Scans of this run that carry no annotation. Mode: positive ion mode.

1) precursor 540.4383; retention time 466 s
peak_mz	Relative (%)
81.0723	2.4
89.0628	3.7
102.0933	7.7
123.1188	18.4
124.1217	2.3
133.0877	4.7
283.2676	28.3
284.2709	6.0
300.2953	3.2
340.3265	100.0
341.3300	23.7
342.3320	2.7
366.3426	6.5
540.4349	27.8

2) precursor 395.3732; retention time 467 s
peak_mz	Relative (%)
81.0724	24.0
95.0878	30.5
105.0721	24.9
107.0873	19.2
109.1034	19.8
131.0872	27.3
133.1035	51.4
145.1038	100.0
147.1193	51.6
157.1036	24.1
159.1193	96.4
173.1350	25.2
199.1513	20.3
395.3727	64.5

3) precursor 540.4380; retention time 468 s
peak_mz	Relative (%)
89.0630	6.0
102.0934	7.0
123.1194	19.9
124.1227	3.6
133.0878	10.4
177.1158	5.9
283.2674	32.2
284.2737	4.7
327.2058	3.9
340.3260	100.0
341.3300	26.6
366.3426	5.3
523.4272	4.7
540.4344	31.6

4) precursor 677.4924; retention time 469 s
peak_mz	Relative (%)
133.0870	0.6
270.3232	0.5
337.0616	0.5
337.1100	13.6
338.1148	2.4
365.1406	29.8
366.1459	5.1
367.1485	1.1
395.3668	0.6
631.4072	0.7
674.4584	0.6
675.4531	0.9
677.4926	100.0

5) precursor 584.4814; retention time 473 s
peak_mz	Relative (%)
71.0902	13.9
89.0632	59.0
127.1505	10.5
133.0879	100.0
141.1668	12.8
177.1125	30.7
197.2286	25.6
270.3191	20.9
371.2365	22.2
409.3549	21.1
558.0240	31.1
567.4559	22.8
582.3181	10.1
584.4816	10.4

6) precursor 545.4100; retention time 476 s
peak_mz	Relative (%)
95.0864	1.1
117.0924	2.1
135.1195	1.1
159.1200	1.2
165.0942	1.5
199.1531	1.2
337.1088	3.9
367.1966	2.1
371.2430	1.2
389.2543	1.8
505.3305	1.1
543.3354	1.9
543.3965	2.2
545.4102	100.0

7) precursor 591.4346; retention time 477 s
peak_mz	Relative (%)
157.1030	1.1
393.3578	2.6
411.3679	100.0
412.3711	31.3
413.3748	4.8
429.3799	3.7
430.3814	1.0
589.4370	19.0
591.4414	1.5

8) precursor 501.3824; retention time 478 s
peak_mz	Relative (%)
313.2069	1.7
313.2776	1.1
331.2192	5.7
333.2836	1.0
369.2341	2.1
370.2443	1.0
387.2449	2.3
411.3677	6.0
412.3712	1.8
429.2675	1.2
498.3644	2.4
499.3355	2.6
499.3806	7.5
501.3825	100.0

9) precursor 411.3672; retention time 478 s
peak_mz	Relative (%)
81.0722	5.9
95.0873	9.6
109.1021	7.0
147.1220	6.3
157.1042	11.6
159.1187	8.8
161.1336	5.9
163.1521	6.1
175.1118	5.2
215.1442	5.9
229.1649	6.5
301.2229	6.3
393.3565	8.9
411.3684	100.0

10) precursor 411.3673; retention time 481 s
peak_mz	Relative (%)
89.0613	6.3
95.0869	10.4
97.1031	6.3
105.0703	7.8
109.1016	10.0
135.1186	16.5
145.1046	11.7
159.1175	9.6
177.1334	6.1
185.1354	8.9
213.1637	8.0
229.1597	6.1
393.3608	9.4
411.3684	100.0

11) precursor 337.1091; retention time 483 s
peak_mz	Relative (%)
106.0383	3.9
189.0053	6.3
280.0161	3.7
335.1721	4.3
335.3458	15.9
337.1081	100.0

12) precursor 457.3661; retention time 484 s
peak_mz	Relative (%)
133.1044	4.4
135.1180	3.4
149.1348	3.9
175.1510	5.7
187.1512	4.0
193.1610	4.1
403.3409	4.8
421.3518	40.6
422.3557	15.1
437.3491	15.1
438.3535	4.6
439.3623	16.4
440.3664	6.6
455.3574	100.0

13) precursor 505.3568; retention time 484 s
peak_mz	Relative (%)
142.0598	1.7
184.0766	1.5
337.1664	2.1
377.1994	1.9
501.3835	1.7
502.3853	39.1
503.3880	10.0
505.3586	100.0

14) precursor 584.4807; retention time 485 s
peak_mz	Relative (%)
85.1032	23.9
89.0606	60.1
133.0877	100.0
177.1146	53.2
283.2654	12.0
329.3061	13.3
333.2848	14.7
395.2060	16.8
558.0245	45.5
567.4499	25.1
581.3086	13.0
581.4234	17.1
582.3647	15.3
582.4010	16.8

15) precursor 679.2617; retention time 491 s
peak_mz	Relative (%)
95.0903	1.3
243.1051	1.7
337.1086	44.8
338.1148	10.2
339.1175	2.1
350.3133	3.5
351.3119	1.5
365.1408	100.0
366.1429	22.3
367.1459	4.7
513.4502	2.3
514.4185	1.5
677.4323	2.5
677.4849	4.0

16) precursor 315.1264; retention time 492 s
peak_mz	Relative (%)
95.0866	1.4
105.0353	38.2
106.0379	2.7
149.0618	100.0
150.0650	10.0

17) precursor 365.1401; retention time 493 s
peak_mz	Relative (%)
105.0332	6.2
109.1076	4.4
133.1023	8.1
135.1182	5.8
145.1040	13.6
147.1201	6.6
157.1039	15.5
159.1196	7.2
173.1322	4.7
243.0992	8.0
365.1403	100.0

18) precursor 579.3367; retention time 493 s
peak_mz	Relative (%)
152.9971	5.7
162.9814	7.6
180.9918	47.3
199.0029	9.2
216.9921	7.6
219.0079	8.2
235.0025	33.6
237.0551	8.6
244.9872	20.7
262.9985	100.0
264.0009	8.8
319.0617	13.6
393.1357	5.3
449.1993	6.1

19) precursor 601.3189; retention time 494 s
peak_mz	Relative (%)
177.0317	2.9
179.0706	12.4
259.0374	15.7
315.1004	39.9
316.1038	5.2
443.1868	3.5
471.1815	9.9
499.2492	11.3
501.2638	4.7
527.2454	15.6
528.2485	4.0
545.2554	16.7
546.2573	3.8
601.3192	100.0

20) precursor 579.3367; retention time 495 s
peak_mz	Relative (%)
152.9967	6.5
162.9810	7.5
180.9918	47.8
199.0026	9.3
216.9920	6.9
219.0077	7.5
235.0028	34.4
237.0546	9.6
244.9878	18.1
262.9981	100.0
264.0021	9.6
319.0611	14.7
393.1353	5.3
449.2003	6.6

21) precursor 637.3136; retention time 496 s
peak_mz	Relative (%)
147.1183	7.1
239.0486	3.6
295.1144	2.6
337.0274	20.1
338.0300	3.2
393.0908	28.5
394.0927	5.2
469.1242	5.0
525.1864	31.3
526.1898	7.1
581.2500	100.0
582.2536	30.5
583.2592	6.7
637.3130	37.4

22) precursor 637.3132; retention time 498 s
peak_mz	Relative (%)
147.1185	9.1
239.0474	4.4
295.1119	2.1
337.0273	26.0
338.0308	3.1
393.0904	38.5
394.0936	6.7
469.1236	5.7
525.1857	31.2
526.1887	10.5
581.2493	100.0
582.2543	33.1
583.2559	5.8
637.3130	34.2

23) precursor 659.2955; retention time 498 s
peak_mz	Relative (%)
133.1008	2.4
156.0949	2.2
204.0903	2.6
337.1016	2.2
583.2554	2.3
639.3224	2.9
656.4352	3.0
657.4611	16.6
659.2964	100.0

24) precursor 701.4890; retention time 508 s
peak_mz	Relative (%)
87.0463	1.0
154.0879	1.0
184.0708	1.7
309.2822	1.2
310.2867	2.0
311.2912	2.4
337.1103	0.9
365.1387	1.0
542.4445	1.0
698.4612	1.9
699.4561	2.2
701.4890	100.0

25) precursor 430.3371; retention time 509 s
peak_mz	Relative (%)
81.0754	6.1
119.0854	6.4
120.0826	87.9
121.0853	6.7
135.1198	6.8
159.1195	4.7
166.0884	31.4
167.0898	8.6
411.3628	4.9
413.3416	4.8
427.2933	11.6
427.3440	100.0
428.3501	38.4

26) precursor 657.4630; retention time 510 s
peak_mz	Relative (%)
126.0586	0.9
219.1465	0.9
233.0768	0.8
310.2863	1.5
311.2884	1.2
337.1118	1.1
339.1106	0.8
654.3952	0.9
654.4606	1.0
655.3729	0.9
655.4220	2.3
657.4626	100.0

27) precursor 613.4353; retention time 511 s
peak_mz	Relative (%)
309.2869	1.1
311.2921	1.0
317.1736	3.8
427.3548	1.0
610.3460	1.8
610.4115	1.3
610.4703	1.1
611.4128	12.9
611.9144	8.1
613.4354	100.0

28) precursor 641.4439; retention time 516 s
peak_mz	Relative (%)
117.0931	3.3
149.0639	3.0
157.1059	1.8
175.1356	1.7
303.1440	9.8
304.1513	1.8
325.2039	2.3
337.1114	1.8
389.2570	1.8
447.2961	3.3
638.4439	1.7
639.3926	2.2
639.4463	2.8
641.4428	100.0

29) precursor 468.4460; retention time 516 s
peak_mz	Relative (%)
102.0933	6.4
123.1172	3.2
311.2581	5.8
311.2979	41.8
312.3020	10.2
328.3263	14.0
329.3247	3.8
368.3554	100.0
369.3617	25.3
370.3692	3.5
394.3720	3.8
465.3359	4.5
466.5431	41.7
468.4457	64.5

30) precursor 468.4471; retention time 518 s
peak_mz	Relative (%)
85.0663	3.6
102.0934	10.7
123.1185	7.0
311.2975	65.6
312.3013	10.9
313.3044	3.3
328.3279	18.0
368.3558	100.0
369.3607	29.5
370.3586	5.0
465.3399	13.7
466.3397	6.9
466.5419	31.4
468.4462	62.0

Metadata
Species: Homo sapiens
Instrument: maXis
Preparation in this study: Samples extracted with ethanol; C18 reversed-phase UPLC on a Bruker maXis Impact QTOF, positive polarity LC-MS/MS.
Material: feces
Clinical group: healthy late preterm infant
Method: C18 RP-UPLC maXis Impact positive mode
